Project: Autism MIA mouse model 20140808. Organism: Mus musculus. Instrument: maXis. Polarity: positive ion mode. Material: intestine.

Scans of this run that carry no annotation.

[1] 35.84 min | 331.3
M/Z	RelativeIntensity
123.4	43
150.1	48
161.1	39
165.2	44
171.0	44
212.9	40
219.1	44
224.0	54
275.2	60
329.2	100

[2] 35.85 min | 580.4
M/Z	RelativeIntensity
53.7	39
121.0	44
164.0	39
212.1	38
283.1	41
299.1	100
364.8	46
490.8	51
578.3	41
580.4	53

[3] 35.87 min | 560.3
M/Z	RelativeIntensity
105.1	32
174.5	39
189.2	37
203.2	31
336.7	41
343.2	31
417.3	100
418.3	41
440.4	36
560.3	62

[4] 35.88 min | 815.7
M/Z	RelativeIntensity
184.1	100
185.1	20
227.0	14
322.9	15
652.7	16
707.1	14
812.6	18
812.7	31
813.7	19
815.7	23

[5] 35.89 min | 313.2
M/Z	RelativeIntensity
126.1	29
158.0	24
177.6	6
180.6	26
182.0	4
214.1	25
235.2	29
239.2	23
313.2	100

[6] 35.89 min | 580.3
M/Z	RelativeIntensity
131.1	47
184.1	46
230.1	43
249.3	45
298.7	44
299.1	100
308.0	46
506.2	42
580.3	72
580.4	44

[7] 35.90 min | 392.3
M/Z	RelativeIntensity
55.1	33
79.0	33
106.9	32
121.6	29
130.2	33
137.0	30
149.0	100
167.0	30
319.3	35
392.3	45

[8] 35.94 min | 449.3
M/Z	RelativeIntensity
256.7	28
331.2	53
383.3	28
419.3	32
431.3	31
438.9	28
445.8	30
446.3	31
446.8	28
449.3	100

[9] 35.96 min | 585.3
M/Z	RelativeIntensity
159.3	8
203.4	7
285.1	8
299.1	100
299.5	8
300.1	28
446.6	9
473.7	7
538.2	8
551.3	13

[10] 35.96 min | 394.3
M/Z	RelativeIntensity
69.5	30
135.0	33
150.0	32
259.7	29
264.1	28
353.3	38
364.3	28
379.3	26
392.3	50
394.3	100

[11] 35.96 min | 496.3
M/Z	RelativeIntensity
311.9	32
339.4	25
355.3	100
463.3	27
464.3	46
493.3	98
494.3	43
494.4	37
496.3	26
496.4	31

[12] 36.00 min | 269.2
M/Z	RelativeIntensity
88.6	29
135.0	38
149.1	28
162.0	27
178.1	30
185.1	33
203.1	33
269.1	31
269.2	100
269.3	28

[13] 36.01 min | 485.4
M/Z	RelativeIntensity
184.1	25
197.1	37
269.2	27
320.1	30
417.7	36
420.9	25
464.3	27
478.3	40
485.3	46
485.4	100

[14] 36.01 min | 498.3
M/Z	RelativeIntensity
90.6	25
93.1	26
243.1	23
313.3	40
355.3	100
356.3	35
464.3	33
464.4	25
487.8	24
496.3	27

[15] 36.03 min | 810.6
M/Z	RelativeIntensity
91.9	8
125.0	10
147.0	30
184.1	100
273.5	8
605.6	9
627.5	15
752.5	8
753.5	9
810.6	25

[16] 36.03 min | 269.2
M/Z	RelativeIntensity
194.1	18
194.6	26
203.1	19
239.1	13
263.0	13
267.2	18
269.1	19
269.1	15
269.2	100
269.3	13

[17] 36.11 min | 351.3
M/Z	RelativeIntensity
97.0	42
143.1	40
177.1	41
212.2	45
251.3	48
314.2	40
326.2	55
332.6	40
349.2	100
351.3	85

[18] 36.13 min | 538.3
M/Z	RelativeIntensity
79.8	25
184.1	30
197.1	25
253.1	100
375.9	23
439.3	29
459.3	32
513.1	23
536.4	52
538.5	24

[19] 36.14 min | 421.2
M/Z	RelativeIntensity
184.1	99
193.1	52
215.1	55
298.2	52
305.2	51
308.9	53
336.7	54
394.9	52
419.2	59
419.3	100

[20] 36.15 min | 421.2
M/Z	RelativeIntensity
102.9	35
166.5	37
175.2	42
200.9	37
222.9	42
240.9	37
353.3	40
386.3	40
419.3	72
421.2	100

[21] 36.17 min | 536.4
M/Z	RelativeIntensity
69.7	28
73.5	30
125.0	27
132.4	29
184.1	100
237.9	26
253.1	33
460.3	25
534.4	26
536.4	62

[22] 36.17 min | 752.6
M/Z	RelativeIntensity
225.2	37
242.2	37
361.3	100
387.2	39
392.3	55
611.5	41
611.6	60
750.5	39
752.5	69
752.6	46

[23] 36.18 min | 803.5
M/Z	RelativeIntensity
133.1	34
184.1	28
301.0	33
301.1	28
413.3	100
414.3	51
415.3	27
576.3	28
589.4	31
803.7	29

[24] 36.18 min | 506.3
M/Z	RelativeIntensity
221.1	75
287.1	70
300.9	79
363.3	79
365.3	88
408.1	75
439.2	69
445.3	76
503.3	87
506.3	100

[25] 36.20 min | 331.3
M/Z	RelativeIntensity
185.1	56
201.2	68
212.2	100
240.3	76
266.0	74
271.2	84
283.1	68
295.3	74
295.8	62
331.2	70

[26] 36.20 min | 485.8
M/Z	RelativeIntensity
241.1	12
291.7	12
345.7	10
348.9	12
358.3	10
380.3	12
430.2	12
443.2	10
485.4	12
485.8	100

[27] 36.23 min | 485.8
M/Z	RelativeIntensity
126.0	30
147.0	27
149.0	27
302.7	30
339.2	23
421.2	27
465.3	23
482.3	23
483.3	23
485.8	100

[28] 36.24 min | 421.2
M/Z	RelativeIntensity
221.1	14
240.9	10
287.2	10
299.4	11
300.9	10
309.9	10
320.5	10
321.1	15
421.2	100
421.3	10

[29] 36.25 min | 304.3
M/Z	RelativeIntensity
91.0	24
104.4	28
135.1	36
163.2	28
246.1	34
266.2	36
273.1	27
285.2	27
304.2	36
304.3	100

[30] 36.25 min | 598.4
M/Z	RelativeIntensity
185.1	46
189.2	46
257.9	53
271.1	49
313.2	76
324.9	43
352.9	52
581.4	43
595.4	65
598.4	100

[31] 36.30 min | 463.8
M/Z	RelativeIntensity
188.9	34
280.9	31
288.6	47
292.3	31
321.1	37
399.2	57
403.2	37
461.3	37
461.4	41
463.8	100

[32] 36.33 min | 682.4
M/Z	RelativeIntensity
157.1	45
161.1	47
184.1	100
226.9	40
395.3	42
413.3	42
503.3	41
605.7	42
607.9	53
682.4	61

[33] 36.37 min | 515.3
M/Z	RelativeIntensity
105.1	53
173.1	52
180.1	64
185.1	48
201.0	64
203.1	55
310.0	59
413.3	100
463.3	49
515.3	78

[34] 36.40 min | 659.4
M/Z	RelativeIntensity
216.1	31
269.2	35
287.2	37
414.3	30
495.4	30
544.0	33
626.8	30
657.4	35
657.5	30
659.4	100

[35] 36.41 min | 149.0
M/Z	RelativeIntensity
102.6	29
106.0	31
124.0	73
133.1	91
133.5	40
134.0	100
135.1	38
147.0	33
147.1	44
149.0	30

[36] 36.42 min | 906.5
M/Z	RelativeIntensity
78.3	60
123.1	42
157.1	50
171.3	52
208.0	56
624.8	41
903.6	62
903.7	53
904.6	85
906.5	100

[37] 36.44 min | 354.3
M/Z	RelativeIntensity
46.8	38
100.5	35
106.8	37
113.1	34
117.1	35
220.9	36
248.0	37
295.3	40
313.3	50
331.3	100

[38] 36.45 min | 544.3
M/Z	RelativeIntensity
91.1	51
133.1	61
275.9	40
363.3	45
443.0	45
444.8	40
454.3	52
499.8	38
544.3	100
544.3	59

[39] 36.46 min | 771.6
M/Z	RelativeIntensity
184.1	35
258.2	38
292.2	34
381.2	40
413.3	48
629.5	55
654.7	38
699.5	39
722.7	34
771.5	100

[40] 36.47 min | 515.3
M/Z	RelativeIntensity
151.9	94
161.2	77
201.2	73
241.2	73
312.6	94
396.3	100
407.6	84
463.3	75
463.3	89
515.3	95

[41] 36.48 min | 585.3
M/Z	RelativeIntensity
110.8	16
283.5	15
299.1	100
299.2	19
300.1	21
461.3	17
473.3	15
515.3	17
551.8	17
582.5	20

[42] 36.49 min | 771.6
M/Z	RelativeIntensity
107.1	36
184.1	43
227.0	31
293.7	37
364.2	30
382.3	32
413.3	52
629.6	100
768.5	52
771.5	55

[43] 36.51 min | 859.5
M/Z	RelativeIntensity
428.2	23
469.3	22
505.0	21
524.8	26
530.5	22
653.6	22
800.6	22
843.2	26
856.6	22
859.5	100

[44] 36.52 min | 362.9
M/Z	RelativeIntensity
108.7	41
146.1	44
159.0	43
227.0	100
257.4	56
267.3	42
300.9	50
361.3	55
363.2	42
363.3	81

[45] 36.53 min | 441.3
M/Z	RelativeIntensity
95.1	17
107.0	18
153.0	12
256.8	13
311.2	12
313.3	14
438.2	14
438.5	13
441.3	100
441.4	14

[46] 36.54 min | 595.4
M/Z	RelativeIntensity
140.1	41
179.2	43
254.9	45
313.2	38
467.4	38
576.5	37
591.4	38
591.9	36
593.4	43
595.4	100

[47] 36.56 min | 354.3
M/Z	RelativeIntensity
99.1	26
113.1	24
160.1	25
241.9	23
242.9	29
312.7	24
313.3	48
331.3	100
354.3	59
354.4	29

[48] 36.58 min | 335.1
M/Z	RelativeIntensity
85.0	33
165.1	42
173.3	25
179.4	30
192.8	27
332.3	44
332.4	28
333.3	54
335.1	100
335.2	36

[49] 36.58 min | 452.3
M/Z	RelativeIntensity
135.3	18
174.0	19
298.3	19
323.2	23
369.2	20
393.3	19
413.3	100
414.3	46
428.2	18
452.3	28

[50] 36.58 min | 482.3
M/Z	RelativeIntensity
111.1	27
119.9	26
190.2	31
221.4	25
227.2	25
341.3	100
342.3	26
413.3	93
417.3	26
480.3	30

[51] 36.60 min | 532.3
M/Z	RelativeIntensity
121.1	23
150.1	33
188.1	27
222.9	22
386.2	22
391.3	100
393.1	26
395.4	24
462.2	21
532.4	38

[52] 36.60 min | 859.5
M/Z	RelativeIntensity
213.2	16
305.0	18
457.0	16
471.4	16
494.0	16
504.4	17
572.4	22
855.7	21
859.5	100
859.7	22

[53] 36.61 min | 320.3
M/Z	RelativeIntensity
162.1	65
179.4	100
186.0	85
300.2	65
301.6	27
302.2	91
304.6	82
317.2	64
318.7	85
320.3	49

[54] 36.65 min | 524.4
M/Z	RelativeIntensity
124.9	17
135.0	16
148.0	15
151.5	15
184.1	100
185.1	16
381.3	19
437.8	16
522.3	17
524.4	46

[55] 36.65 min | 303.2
M/Z	RelativeIntensity
119.1	44
157.4	32
212.2	30
220.9	35
258.8	38
277.7	43
301.1	47
301.5	30
303.2	100
303.3	37

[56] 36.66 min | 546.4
M/Z	RelativeIntensity
142.9	39
167.1	33
341.3	48
354.6	37
413.3	32
413.3	72
414.5	36
489.3	33
544.3	100
546.4	44

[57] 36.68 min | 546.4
M/Z	RelativeIntensity
195.1	39
220.9	43
341.3	39
343.3	33
381.3	33
408.4	35
487.3	39
501.3	37
544.3	47
546.4	100

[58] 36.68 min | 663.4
M/Z	RelativeIntensity
159.0	34
184.1	40
266.2	41
312.4	52
327.5	36
411.1	34
526.3	71
528.8	34
661.5	54
663.4	100

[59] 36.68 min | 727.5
M/Z	RelativeIntensity
72.7	34
230.2	40
311.5	37
312.5	35
335.1	100
413.3	66
465.2	36
555.3	37
725.5	35
727.5	94

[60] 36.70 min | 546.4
M/Z	RelativeIntensity
146.1	37
264.1	23
341.3	42
365.2	24
413.3	35
487.3	33
544.3	41
544.3	27
544.3	21
546.4	100

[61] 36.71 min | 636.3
M/Z	RelativeIntensity
159.0	65
206.0	46
282.3	45
285.2	43
341.3	44
461.3	100
534.5	43
566.3	44
633.4	45
636.3	84

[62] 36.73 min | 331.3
M/Z	RelativeIntensity
92.4	70
137.1	75
156.5	57
277.3	67
295.3	62
310.9	70
313.2	62
327.0	59
331.2	100
331.2	65

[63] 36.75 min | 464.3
M/Z	RelativeIntensity
181.2	100
184.1	86
184.2	75
291.2	80
347.2	85
407.3	66
414.8	66
457.3	75
461.4	71
464.3	97

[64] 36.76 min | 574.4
M/Z	RelativeIntensity
47.2	33
125.0	37
184.1	100
341.3	30
344.8	30
381.3	39
383.1	31
419.8	31
571.3	39
571.4	31

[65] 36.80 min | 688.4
M/Z	RelativeIntensity
177.1	51
189.1	40
402.2	45
409.5	46
484.4	39
505.3	100
625.4	43
686.4	57
688.4	64
688.5	46

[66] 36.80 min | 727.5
M/Z	RelativeIntensity
141.1	29
186.1	24
200.1	33
235.2	23
258.2	27
289.2	27
446.3	25
488.3	22
706.6	24
727.5	100

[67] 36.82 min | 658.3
M/Z	RelativeIntensity
232.6	39
265.1	38
465.2	58
465.3	46
526.3	54
527.3	56
581.2	37
634.0	42
655.5	36
658.3	100

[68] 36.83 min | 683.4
M/Z	RelativeIntensity
130.0	24
253.2	26
290.2	24
327.2	25
342.3	26
424.3	27
546.3	52
683.4	100
683.5	24
683.6	36

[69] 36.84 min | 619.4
M/Z	RelativeIntensity
160.1	18
227.0	16
262.6	18
458.3	16
483.4	18
542.9	18
563.3	25
616.4	24
617.4	25
619.4	100

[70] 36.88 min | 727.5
M/Z	RelativeIntensity
208.0	42
302.2	55
317.2	39
337.1	41
337.2	42
413.3	45
496.4	42
526.3	54
658.4	38
727.5	100

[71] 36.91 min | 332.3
M/Z	RelativeIntensity
71.7	30
130.1	24
138.1	33
202.1	37
223.1	35
282.7	42
313.2	26
330.3	38
332.2	28
332.3	100

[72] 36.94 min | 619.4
M/Z	RelativeIntensity
91.0	27
140.1	31
159.1	35
226.1	32
409.3	26
562.3	34
595.7	31
616.6	43
617.5	26
619.4	100

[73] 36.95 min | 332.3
M/Z	RelativeIntensity
91.1	40
119.1	35
129.1	38
206.1	33
230.9	32
264.0	39
281.5	38
282.9	33
330.3	37
332.3	100

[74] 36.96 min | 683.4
M/Z	RelativeIntensity
108.6	51
148.1	57
291.2	54
291.2	55
385.7	49
395.3	51
616.6	68
665.6	53
683.4	100
683.7	64

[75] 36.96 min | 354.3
M/Z	RelativeIntensity
95.0	24
113.1	23
119.1	25
131.1	22
295.3	26
331.3	100
338.9	27
340.2	25
352.3	28
354.3	50

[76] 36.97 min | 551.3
M/Z	RelativeIntensity
120.5	29
210.1	25
292.2	27
413.3	100
413.3	39
414.3	40
549.3	37
551.3	25
551.3	82
551.6	26

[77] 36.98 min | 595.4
M/Z	RelativeIntensity
207.1	35
236.5	33
264.3	43
282.3	49
291.3	33
337.3	34
536.6	34
576.6	36
592.4	82
595.4	100

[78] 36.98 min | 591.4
M/Z	RelativeIntensity
166.1	34
313.3	22
413.3	26
526.3	26
528.8	30
576.6	25
577.1	22
589.4	23
591.4	100
591.8	24

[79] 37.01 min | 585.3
M/Z	RelativeIntensity
137.0	38
143.5	38
240.1	39
257.1	35
299.1	100
299.2	50
300.1	39
315.0	37
350.9	40
583.6	40

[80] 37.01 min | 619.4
M/Z	RelativeIntensity
125.1	25
184.1	59
189.0	28
199.1	26
233.1	31
297.1	37
600.6	26
616.4	43
616.5	33
619.4	100

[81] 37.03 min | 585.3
M/Z	RelativeIntensity
60.3	19
168.0	18
189.1	17
244.1	22
271.2	16
299.1	100
468.8	16
474.8	19
569.2	19
585.6	16

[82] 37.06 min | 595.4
M/Z	RelativeIntensity
184.9	29
199.1	31
264.3	32
313.3	30
438.3	29
484.8	36
526.3	85
592.4	41
592.5	36
595.4	100

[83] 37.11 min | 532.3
M/Z	RelativeIntensity
61.1	58
205.2	52
210.1	54
221.1	46
327.0	56
360.8	59
390.3	46
415.7	54
498.8	45
532.4	100

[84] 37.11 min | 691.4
M/Z	RelativeIntensity
49.3	34
301.1	81
302.1	36
330.2	22
377.7	22
413.3	100
414.3	26
415.3	23
622.4	28
691.5	25

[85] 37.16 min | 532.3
M/Z	RelativeIntensity
220.5	31
223.1	30
348.9	38
360.4	48
385.3	36
391.3	30
420.9	42
421.0	35
457.8	35
532.4	100

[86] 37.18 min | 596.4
M/Z	RelativeIntensity
184.1	27
231.1	32
264.3	29
314.3	28
450.4	28
537.3	33
572.4	29
577.6	38
593.4	35
596.4	100

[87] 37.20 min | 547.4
M/Z	RelativeIntensity
242.0	16
413.3	34
413.3	16
540.6	16
541.3	18
544.3	15
545.3	16
545.3	14
547.4	100
547.5	15

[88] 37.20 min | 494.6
M/Z	RelativeIntensity
259.2	20
270.3	19
283.2	25
297.1	20
299.4	19
333.0	20
382.8	22
491.4	19
492.3	18
494.6	100

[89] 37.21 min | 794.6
M/Z	RelativeIntensity
184.1	100
185.1	61
381.2	47
404.4	50
490.8	39
626.9	41
651.5	41
655.5	42
790.6	86
792.6	48

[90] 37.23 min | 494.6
M/Z	RelativeIntensity
158.8	19
214.1	19
232.6	23
242.3	22
267.5	20
299.4	24
475.4	19
492.3	23
492.5	23
494.6	100

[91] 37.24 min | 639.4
M/Z	RelativeIntensity
209.1	24
264.3	24
283.3	33
311.3	25
431.3	22
461.3	20
636.9	32
639.4	100
639.5	28
639.6	23

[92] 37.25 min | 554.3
M/Z	RelativeIntensity
116.1	34
120.0	40
202.2	31
321.2	34
341.3	34
417.3	33
551.3	62
551.6	50
552.4	100
554.3	75

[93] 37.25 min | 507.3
M/Z	RelativeIntensity
63.9	35
342.8	29
348.7	36
398.6	29
421.2	30
422.2	27
503.8	39
505.3	30
507.3	100
507.4	55

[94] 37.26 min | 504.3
M/Z	RelativeIntensity
135.0	69
256.1	64
301.0	70
322.9	66
341.3	77
424.9	78
475.3	70
501.4	100
502.2	73
504.3	97

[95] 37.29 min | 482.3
M/Z	RelativeIntensity
97.1	30
105.1	30
216.1	33
341.3	100
342.3	39
343.3	38
413.3	86
414.3	40
464.3	44
482.3	56

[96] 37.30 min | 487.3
M/Z	RelativeIntensity
96.9	58
232.1	28
271.7	33
343.3	27
405.2	31
476.1	32
485.4	49
485.4	28
487.1	31
487.3	100

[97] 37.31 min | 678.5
M/Z	RelativeIntensity
147.0	51
177.1	51
184.1	50
246.1	52
280.3	46
287.2	51
535.2	51
546.4	59
553.5	63
678.5	100

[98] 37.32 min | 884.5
M/Z	RelativeIntensity
119.1	28
135.1	24
208.0	26
504.3	25
526.3	23
578.0	23
699.5	100
822.8	27
884.5	36
884.5	56

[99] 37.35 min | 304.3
M/Z	RelativeIntensity
56.4	11
64.8	11
91.1	11
156.1	13
156.3	12
221.6	13
232.6	11
282.2	11
302.2	12
304.3	100

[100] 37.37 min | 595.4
M/Z	RelativeIntensity
184.1	19
255.1	11
465.2	50
467.2	11
526.3	70
528.3	12
592.4	13
595.3	19
595.4	100
595.5	20
